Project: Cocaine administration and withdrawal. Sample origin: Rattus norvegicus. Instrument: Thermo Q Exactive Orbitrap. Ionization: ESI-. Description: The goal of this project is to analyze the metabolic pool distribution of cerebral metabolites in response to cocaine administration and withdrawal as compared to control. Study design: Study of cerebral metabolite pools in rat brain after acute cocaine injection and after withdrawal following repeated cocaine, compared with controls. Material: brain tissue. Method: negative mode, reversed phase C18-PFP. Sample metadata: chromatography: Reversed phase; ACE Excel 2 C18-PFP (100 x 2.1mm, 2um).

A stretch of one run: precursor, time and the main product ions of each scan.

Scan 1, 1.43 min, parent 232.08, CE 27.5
              mz    Intensity (%)
=================================
           80.94                5
          150.89                5
          152.01              100
          153.02                8

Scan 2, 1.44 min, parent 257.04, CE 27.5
              mz    Intensity (%)
=================================
          124.92              100

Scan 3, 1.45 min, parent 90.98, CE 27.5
              mz    Intensity (%)
=================================
           59.02                8
           70.96               10
           88.95                4
           90.91              100

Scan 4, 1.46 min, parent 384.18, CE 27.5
              mz    Intensity (%)
=================================
          128.99                7
          134.97              100
          136.01                4
          175.99               17
          187.96               23
          248.00               70
          248.96                5
          254.04               12

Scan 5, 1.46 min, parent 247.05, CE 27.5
              mz    Intensity (%)
=================================
          117.94              100
          127.99               52

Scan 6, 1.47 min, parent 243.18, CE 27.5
              mz    Intensity (%)
=================================
          180.01                6
          198.02              100
          199.08                6
          200.18                5
          201.11               14

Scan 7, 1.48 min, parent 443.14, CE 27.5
              mz    Intensity (%)
=================================
          282.09                6
          314.19                6
          326.17               85
          327.14               14
          339.21                9
          340.18                8
          355.20               14
          356.40                5
          357.22               21
          358.23                5
          381.22               46
          382.20               10
          383.19                8
          399.22               69
          400.35               20
          401.13              100
          402.22               21
          425.19               27

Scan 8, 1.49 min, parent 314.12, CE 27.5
              mz    Intensity (%)
=================================
          151.96              100

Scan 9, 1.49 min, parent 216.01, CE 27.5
              mz    Intensity (%)
=================================
           79.97               15
           80.99               14
          135.99              100
          137.08                9
          197.08                5
          215.96               15

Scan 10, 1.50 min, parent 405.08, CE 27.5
              mz    Intensity (%)
=================================
          164.82               25
          182.98               16
          224.49               17
          225.10              100
          229.42               12
          290.05               18
          291.24               16
          292.97               23
          317.96               12
          319.19               19
          333.36               22
          347.16               14
          358.11               25
          360.34               63
          361.35               54
          362.05               33
          386.06               24
          387.20               25

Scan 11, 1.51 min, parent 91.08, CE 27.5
              mz    Intensity (%)
=================================
           58.97                9
           70.99               12
           88.93                5
           90.98              100

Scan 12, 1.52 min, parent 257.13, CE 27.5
              mz    Intensity (%)
=================================
          152.03                5
          166.96              100
          168.01               10
          209.12                5

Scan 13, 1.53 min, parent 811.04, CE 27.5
              mz    Intensity (%)
=================================
          405.18              100

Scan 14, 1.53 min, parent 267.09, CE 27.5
              mz    Intensity (%)
=================================
          134.95              100
          136.00                4

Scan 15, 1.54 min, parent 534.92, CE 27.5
              mz    Intensity (%)
=================================
          267.24              100

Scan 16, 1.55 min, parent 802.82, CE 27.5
              mz    Intensity (%)
=================================
          267.13               64
          534.95              100

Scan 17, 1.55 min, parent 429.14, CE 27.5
              mz    Intensity (%)
=================================
          135.00              100

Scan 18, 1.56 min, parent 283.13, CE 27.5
              mz    Intensity (%)
=================================
          151.00              100
          151.97                5

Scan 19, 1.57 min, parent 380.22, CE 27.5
              mz    Intensity (%)
=================================
          263.16                6
          308.08              100
          309.14               11
          362.09               21

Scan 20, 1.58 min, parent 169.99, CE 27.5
              mz    Intensity (%)
=================================
           67.00               13
          125.26                6
          125.92               55
          127.92              100
          142.04               13

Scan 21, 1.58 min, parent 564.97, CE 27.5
              mz    Intensity (%)
=================================
          282.11              100

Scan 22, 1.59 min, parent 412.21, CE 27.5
              mz    Intensity (%)
=================================
          127.98                8
          134.94               30
          283.04              100
          284.17                6

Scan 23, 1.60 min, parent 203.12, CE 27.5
              mz    Intensity (%)
=================================
           96.85                4
          121.00                4
          122.95               53
          159.87                4
          172.98              100
          174.02                7
          202.98                5

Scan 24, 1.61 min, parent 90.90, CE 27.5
              mz    Intensity (%)
=================================
           58.88                7
           70.91               12
           88.98                4
           91.04              100

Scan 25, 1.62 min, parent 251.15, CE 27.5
              mz    Intensity (%)
=================================
          134.88              100
          135.97                6
          161.00                5

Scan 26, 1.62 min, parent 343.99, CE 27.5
              mz    Intensity (%)
=================================
          190.05               35
          233.84                7
          258.14                4
          282.13               18
          285.10                8
          300.06              100
          302.08               15
          326.23                8

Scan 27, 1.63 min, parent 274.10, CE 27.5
              mz    Intensity (%)
=================================
          173.11               12
          230.06              100

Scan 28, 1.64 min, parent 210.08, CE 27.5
              mz    Intensity (%)
=================================
          191.96              100

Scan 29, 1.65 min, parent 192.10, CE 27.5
              mz    Intensity (%)
=================================
          120.97               11
          133.03                9
          149.16                7
          150.10              100
          151.01                8
          165.07                5
          174.02               27
          192.03               91

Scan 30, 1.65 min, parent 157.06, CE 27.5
              mz    Intensity (%)
=================================
          114.94              100
          157.01               51

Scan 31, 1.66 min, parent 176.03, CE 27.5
              mz    Intensity (%)
=================================
          129.12                1
          147.16                2
          148.06                6
          149.12                1
          175.99              100

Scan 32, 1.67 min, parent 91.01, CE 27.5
              mz    Intensity (%)
=================================
           58.99                7
           70.99                8
           88.94                5
           90.95              100

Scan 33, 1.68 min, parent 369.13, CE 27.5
              mz    Intensity (%)
=================================
          169.12               11
          181.14               19
          199.14               60
          202.03               59
          211.06               10
          242.98               55
          249.09               15
          261.03               45
          271.03               21
          279.12               20
          289.15                5
          296.08               12
          309.11                7
          352.05              100

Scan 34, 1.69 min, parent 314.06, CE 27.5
              mz    Intensity (%)
=================================
          270.05              100

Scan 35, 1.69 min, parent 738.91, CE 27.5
              mz    Intensity (%)
=================================
          369.14              100
          628.68               22

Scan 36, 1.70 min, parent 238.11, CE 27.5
              mz    Intensity (%)
=================================
          194.02              100
          195.03                9

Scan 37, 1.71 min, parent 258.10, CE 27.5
              mz    Intensity (%)
=================================
           99.98               16
          124.12                4
          124.96               37
          138.95               13
          167.07                8
          196.15               33
          197.07                5
          201.09                5
          214.10               22
          215.18                6
          240.10              100
          241.24               13

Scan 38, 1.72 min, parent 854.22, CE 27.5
              mz    Intensity (%)
=================================
          272.04               12
          372.09               23
          501.17               50
          502.18                5
          581.19               13
          725.09              100
          726.24               12
          836.17               14

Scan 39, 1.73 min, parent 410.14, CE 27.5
              mz    Intensity (%)
=================================
          229.10                4
          273.09                7
          290.04              100
          349.11                5
          392.30               25
          393.19               78

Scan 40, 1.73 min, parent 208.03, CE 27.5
              mz    Intensity (%)
=================================
          108.85              100
          109.95                5
          165.97               23
          208.03               20

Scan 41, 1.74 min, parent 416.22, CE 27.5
              mz    Intensity (%)
=================================
          124.91              100
          125.91                6
          176.06                9
          222.97                5
          229.96               29
          289.96               27
          373.11               33
          374.11               33
          375.19                7
          398.65                7
          399.32                6

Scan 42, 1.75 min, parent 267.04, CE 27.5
              mz    Intensity (%)
=================================
          194.01                6
          206.02               63
          207.02                6
          222.99               16
          249.93              100
          250.95               10

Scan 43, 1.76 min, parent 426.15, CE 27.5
              mz    Intensity (%)
=================================
          134.95              100
          135.97                5
          157.98               15
          218.04                8
          230.01               17
          283.05                5
          290.01               50
          291.13                5
          384.17               14

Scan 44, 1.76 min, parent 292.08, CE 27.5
              mz    Intensity (%)
=================================
          100.98                5
          130.09               13
          161.00                7
          172.07                5
          202.01              100
          232.01                9
          244.05               47
          273.98                7

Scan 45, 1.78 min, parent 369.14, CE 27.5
              mz    Intensity (%)
=================================
          169.07                7
          181.11               12
          199.10               38
          202.08               38
          211.14                6
          242.96               33
          249.06               11
          261.06               24
          271.03                9
          279.15                9
          296.19                5
          352.00              100

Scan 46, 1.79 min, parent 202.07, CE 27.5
              mz    Intensity (%)
=================================
          130.07              100

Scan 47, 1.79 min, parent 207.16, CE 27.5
              mz    Intensity (%)
=================================
          108.93                5
          189.98              100

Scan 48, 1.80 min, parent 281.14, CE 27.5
              mz    Intensity (%)
=================================
          134.93              100
          135.94                6
          191.01                7
          249.01                7
          263.02                9

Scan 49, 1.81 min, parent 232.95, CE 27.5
              mz    Intensity (%)
=================================
           80.86                4
          153.02              100
          153.97                5

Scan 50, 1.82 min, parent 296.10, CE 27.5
              mz    Intensity (%)
=================================
          133.01               10
          149.96              100
          150.94                7
          164.12               19
          206.01               13
          264.05                6

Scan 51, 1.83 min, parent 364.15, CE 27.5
              mz    Intensity (%)
=================================
          277.10              100
          278.19                6

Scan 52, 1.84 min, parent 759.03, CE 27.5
              mz    Intensity (%)
=================================
          685.60                4
          718.96               16
          728.09               52
          736.87                5
          737.58                7
          740.76               76
          741.40              100
          749.96               50

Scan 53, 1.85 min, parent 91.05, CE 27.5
              mz    Intensity (%)
=================================
           59.03                7
           70.95                9
           89.03                3
           90.86              100

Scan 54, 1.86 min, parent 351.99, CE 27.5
              mz    Intensity (%)
=================================
          308.04              100

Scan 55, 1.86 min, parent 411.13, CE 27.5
              mz    Intensity (%)
=================================
          127.92              100
          134.04               77
          281.92               21

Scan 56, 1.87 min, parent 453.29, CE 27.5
              mz    Intensity (%)
=================================
          213.12                5
          221.15                9
          231.06              100
          232.04                8
          337.17               10
          343.25                5
          435.09                9

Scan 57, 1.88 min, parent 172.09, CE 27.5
              mz    Intensity (%)
=================================
          153.30                6
          153.97              100
          171.99               30

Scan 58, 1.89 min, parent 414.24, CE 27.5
              mz    Intensity (%)
=================================
          154.02               10
          171.25                6
          172.16              100
          241.10               10

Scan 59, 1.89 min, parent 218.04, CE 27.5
              mz    Intensity (%)
=================================
          174.04              100

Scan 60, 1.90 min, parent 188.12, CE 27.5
              mz    Intensity (%)
=================================
           74.04                5
           99.97                8
          115.97               26
          126.01                5
          142.98               20
          143.99              100
          169.97                6
          188.00               12

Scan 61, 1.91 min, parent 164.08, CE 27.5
              mz    Intensity (%)
=================================
          146.97              100
          164.01               24

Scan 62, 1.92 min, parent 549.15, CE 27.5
              mz    Intensity (%)
=================================
          190.00               36
          192.09               10
          195.98               27
          238.12                5
          284.21                4
          309.11                4
          310.07               25
          343.16               14
          352.03               59
          353.11                8
          354.14               50
          358.12               74
          387.09              100
          388.20                7
          446.23                4
          489.52                4

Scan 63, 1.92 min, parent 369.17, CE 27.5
              mz    Intensity (%)
=================================
          189.99               17
          207.11                7
          243.04                5
          258.95               12
          261.12               26
          279.02               30
          320.98                6
          333.12               49
          350.41                9
          351.05              100
          352.19                4
          369.07               16

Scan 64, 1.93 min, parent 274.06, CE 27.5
              mz    Intensity (%)
=================================
          192.05                9
          194.00              100
          195.08                8

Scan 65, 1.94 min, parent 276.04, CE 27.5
              mz    Intensity (%)
=================================
          192.08                5
          193.15               10
          194.15               52
          195.04              100
          196.03                9

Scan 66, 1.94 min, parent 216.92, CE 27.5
              mz    Intensity (%)
=================================
           79.92                7
           80.93               15
          136.95              100
          138.07                9
          217.05                7

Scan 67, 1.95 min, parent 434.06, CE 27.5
              mz    Intensity (%)
=================================
          191.94               29
          240.94              100
          242.07                7
          354.10               61
          355.14               10

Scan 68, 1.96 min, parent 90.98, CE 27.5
              mz    Intensity (%)
=================================
           58.95                6
           70.96               10
           89.01                5
           90.98              100

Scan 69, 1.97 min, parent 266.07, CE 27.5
              mz    Intensity (%)
=================================
          133.94              100

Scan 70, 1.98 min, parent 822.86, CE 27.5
              mz    Intensity (%)
=================================
          783.44                6
          792.16               42
          799.18                5
          801.00                4
          805.07              100
          805.96                6
          813.99                7

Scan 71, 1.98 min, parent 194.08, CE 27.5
              mz    Intensity (%)
=================================
          120.84               10
          123.08                6
          148.88              100
          149.99               10
          166.10                6
          179.07               32
          194.11               76

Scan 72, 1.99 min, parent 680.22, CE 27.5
              mz    Intensity (%)
=================================
          194.02                9
          221.03               11
          323.13                5
          340.90                7
          383.11               25
          407.11               16
          425.09                6
          485.03              100
          486.16               12
          500.13                5
          663.08                5

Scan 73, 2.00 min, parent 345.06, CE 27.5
              mz    Intensity (%)
=================================
          263.08               18
          265.08              100
          266.09               14

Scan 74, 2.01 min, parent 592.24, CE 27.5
              mz    Intensity (%)
=================================
          193.05               17
          237.04               76
          239.01               12
          354.02               13
          533.11              100
          573.22               78
          574.21               18
